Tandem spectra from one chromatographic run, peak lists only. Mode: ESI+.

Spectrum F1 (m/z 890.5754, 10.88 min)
mz: [158.9656,176.0674,216.9223,226.9530,254.9618,362.9126,447.9065,686.5813,687.5974,688.6330]
i: [78,7,10,100,5,8,6,11,8,12]

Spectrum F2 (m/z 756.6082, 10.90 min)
mz: [158.9725,216.9201,226.9483,270.9794,686.6022,687.6117,688.6217,689.6284,690.6304,692.6198]
i: [21,15,45,12,68,33,100,49,20,16]

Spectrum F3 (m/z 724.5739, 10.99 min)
mz: [135.0031,158.9604,216.9229,226.9568,656.5921,657.5972,658.6003,660.5959,685.4274,686.4279]
i: [6,10,7,13,100,45,11,9,28,6]

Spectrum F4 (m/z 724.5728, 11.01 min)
mz: [158.9632,226.9515,656.5962,657.5161,657.5910,658.5751,658.6043,660.5891,685.4199,686.4413]
i: [11,27,100,14,62,13,14,7,23,10]

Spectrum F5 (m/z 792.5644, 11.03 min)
mz: [158.9648,216.9046,226.9552,362.9261,366.8807,656.4987,656.5927,657.5997,658.6139,660.5880]
i: [12,8,27,7,6,9,100,35,11,6]

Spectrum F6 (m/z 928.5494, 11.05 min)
mz: [158.9669,226.9504,300.9994,314.9916,362.9247,430.9100,519.0347,656.5516,656.5972,657.6140]
i: [36,100,6,4,8,6,4,5,10,6]

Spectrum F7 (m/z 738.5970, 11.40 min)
mz: [135.0018,158.9628,226.9522,227.9579,362.9293,670.6036,671.5106,671.6165,672.6270,674.6038]
i: [8,12,35,8,7,100,6,61,14,6]

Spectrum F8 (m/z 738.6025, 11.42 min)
mz: [158.9641,226.9544,270.9789,670.5035,670.6133,671.5284,671.6162,672.5475,672.6154,674.6080]
i: [6,14,3,4,100,4,46,3,16,3]

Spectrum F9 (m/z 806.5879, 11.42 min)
mz: [158.9674,226.9510,294.9386,670.4052,670.6100,671.4888,671.6162,672.6289,673.5858,674.6209]
i: [5,19,3,4,100,5,58,11,3,4]

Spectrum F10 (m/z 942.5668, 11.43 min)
mz: [158.9672,159.9748,226.9501,227.9551,294.9411,362.9208,430.8816,430.9128,670.6216,671.5981]
i: [32,3,100,2,12,5,3,3,19,11]

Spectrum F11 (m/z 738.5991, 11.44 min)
mz: [158.9640,226.9493,670.3960,670.6097,671.5084,671.6153,672.6131,673.6282,674.5995]
i: [4,5,2,100,6,52,12,2,2]

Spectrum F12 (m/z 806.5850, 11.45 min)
mz: [158.9685,226.9537,670.3578,670.4263,670.6121,671.4786,671.5342,671.6125,672.6161,674.6157]
i: [3,8,2,4,100,3,7,44,13,4]

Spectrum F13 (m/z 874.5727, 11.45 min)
mz: [158.9666,226.9520,227.9506,270.9716,294.9309,430.9201,670.5410,670.6055,671.6163,672.6129]
i: [88,100,6,3,3,4,9,28,13,3]

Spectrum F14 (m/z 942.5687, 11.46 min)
mz: [158.9647,159.9697,226.8883,226.9515,228.9649,294.9408,362.9240,670.4997,670.6151,671.6071]
i: [31,3,3,100,2,11,3,3,20,7]

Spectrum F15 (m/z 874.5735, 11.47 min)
mz: [158.9420,158.9660,159.9677,226.9523,227.9555,265.9608,362.9216,670.6100,671.6141,672.6086]
i: [12,74,3,100,4,4,5,28,13,4]

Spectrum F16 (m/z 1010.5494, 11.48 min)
mz: [158.9657,159.9746,226.9513,227.9581,294.9396,362.8956,362.9253,670.6211,671.5767,671.6254]
i: [24,2,100,4,5,2,3,10,3,2]

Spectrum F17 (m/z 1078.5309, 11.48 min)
mz: [158.9655,200.9592,226.9514,227.9600,294.9388,362.9247,430.9159,431.9038,670.6136]
i: [13,2,100,5,25,18,10,3,6]

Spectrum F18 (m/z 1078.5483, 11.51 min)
mz: [158.9234,158.9689,226.9501,227.9568,228.9527,294.9359,362.9260,363.9290,430.9048,670.5818]
i: [3,9,100,4,4,23,15,4,9,4]

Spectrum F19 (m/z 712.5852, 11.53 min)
mz: [158.9635,226.9556,256.9034,368.9439,374.2198,507.0020,644.4979,644.5994,645.4632,645.5933]
i: [11,32,8,6,6,6,10,100,7,41]

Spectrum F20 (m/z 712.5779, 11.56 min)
mz: [135.0088,158.9329,226.9525,357.2135,440.9299,580.9646,644.5955,645.5098,645.5974,646.5852]
i: [5,5,13,4,4,4,100,9,45,12]

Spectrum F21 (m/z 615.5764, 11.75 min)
mz: [135.0169,149.0234,158.9637,162.0507,226.9184,226.9597,272.9684,276.9509,382.1244,615.5784]
i: [6,5,10,6,5,5,7,5,4,100]

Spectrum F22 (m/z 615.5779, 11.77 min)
mz: [136.0110,158.9608,226.9490,276.9353,340.8844,548.9273,615.5750]
i: [5,4,4,4,4,4,100]

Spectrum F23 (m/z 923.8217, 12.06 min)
mz: [158.9655,226.9510,243.9403,270.9866,312.0334,362.9221,379.9109,430.9018,447.9105,583.8843]
i: [21,100,18,14,17,21,13,11,14,16]

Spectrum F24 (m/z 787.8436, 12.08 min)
mz: [158.9693,184.0755,226.9526,243.9378,294.9411,312.0281,362.9254,447.8932,720.6075,720.6539]
i: [14,9,100,29,8,7,9,9,11,18]

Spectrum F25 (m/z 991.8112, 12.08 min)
mz: [158.9677,226.9535,243.9468,270.9745,336.9270,362.9272,379.9202,430.9084,447.8521,447.9093]
i: [15,100,25,15,9,10,13,17,14,13]

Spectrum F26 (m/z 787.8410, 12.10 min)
mz: [158.9662,200.9454,226.9507,243.9416,294.9424,362.9428,404.9097,430.8978,447.8912,720.6412]
i: [25,13,100,28,13,10,10,13,10,12]

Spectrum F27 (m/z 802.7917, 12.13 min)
mz: [135.0087,158.9644,200.9489,226.9498,227.9570,228.9516,243.9484,270.9699,294.9295,362.9271]
i: [6,35,12,100,9,6,8,8,11,21]

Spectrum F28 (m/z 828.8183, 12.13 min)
mz: [158.9668,200.9536,216.9220,226.9506,227.9566,270.9795,294.9311,352.8963,420.8807,690.6389]
i: [13,19,32,100,9,7,12,13,12,11]

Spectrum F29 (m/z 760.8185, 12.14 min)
mz: [158.9645,184.0641,200.9539,216.9283,218.9176,226.9497,227.9545,421.8982,690.6242,691.6452]
i: [23,9,46,29,12,100,11,10,42,24]

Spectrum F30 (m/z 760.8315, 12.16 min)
mz: [158.9659,184.0812,200.9523,216.9191,218.9212,226.9530,336.9205,352.8925,362.9370,690.6281]
i: [33,12,55,77,21,100,14,13,18,25]

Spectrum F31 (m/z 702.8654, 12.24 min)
mz: [158.9659,226.9511,227.9558,294.9383,362.9204,430.9127]
i: [23,100,3,2,12,5]

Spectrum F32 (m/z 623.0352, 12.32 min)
mz: [331.9529,393.9684,413.9837,415.9625,455.9759,475.9962,477.9903,540.0068,558.0156,623.0338]
i: [17,29,14,17,15,24,36,100,36,87]

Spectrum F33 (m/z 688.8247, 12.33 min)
mz: [158.9729,184.0753,200.9553,226.9544,256.9471,278.8975,280.8953,308.8986,350.8578,416.8624]
i: [19,100,23,13,6,14,22,6,6,7]

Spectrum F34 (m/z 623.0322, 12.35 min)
mz: [331.9577,351.9577,393.9662,415.9713,455.9843,475.9970,477.9879,540.0088,558.0130,623.0322]
i: [12,14,31,16,16,26,41,100,29,85]

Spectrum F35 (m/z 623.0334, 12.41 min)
mz: [331.9533,393.9683,413.9772,415.9728,455.9887,475.9903,477.9865,540.0057,558.0178,623.0314]
i: [12,28,15,18,21,23,38,100,40,91]

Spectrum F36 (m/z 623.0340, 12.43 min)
mz: [331.9533,393.9712,413.9769,415.9755,455.9829,475.9910,477.9907,540.0060,558.0159,623.0342]
i: [14,17,18,15,16,21,44,100,33,93]

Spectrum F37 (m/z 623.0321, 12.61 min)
mz: [393.9679,413.9747,415.9738,455.9871,475.9936,477.9879,540.0060,541.0053,558.0165,623.0315]
i: [24,17,17,19,26,44,100,13,33,91]

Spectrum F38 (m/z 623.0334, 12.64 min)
mz: [393.9686,413.9779,415.9716,455.9867,475.9911,477.9882,540.0075,541.0071,558.0163,623.0334]
i: [23,16,16,26,26,39,100,12,34,93]

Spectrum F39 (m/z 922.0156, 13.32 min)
mz: [570.7715,789.9915,922.0139]
i: [5,6,100]

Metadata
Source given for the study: animalia
MS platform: maXis
Preparation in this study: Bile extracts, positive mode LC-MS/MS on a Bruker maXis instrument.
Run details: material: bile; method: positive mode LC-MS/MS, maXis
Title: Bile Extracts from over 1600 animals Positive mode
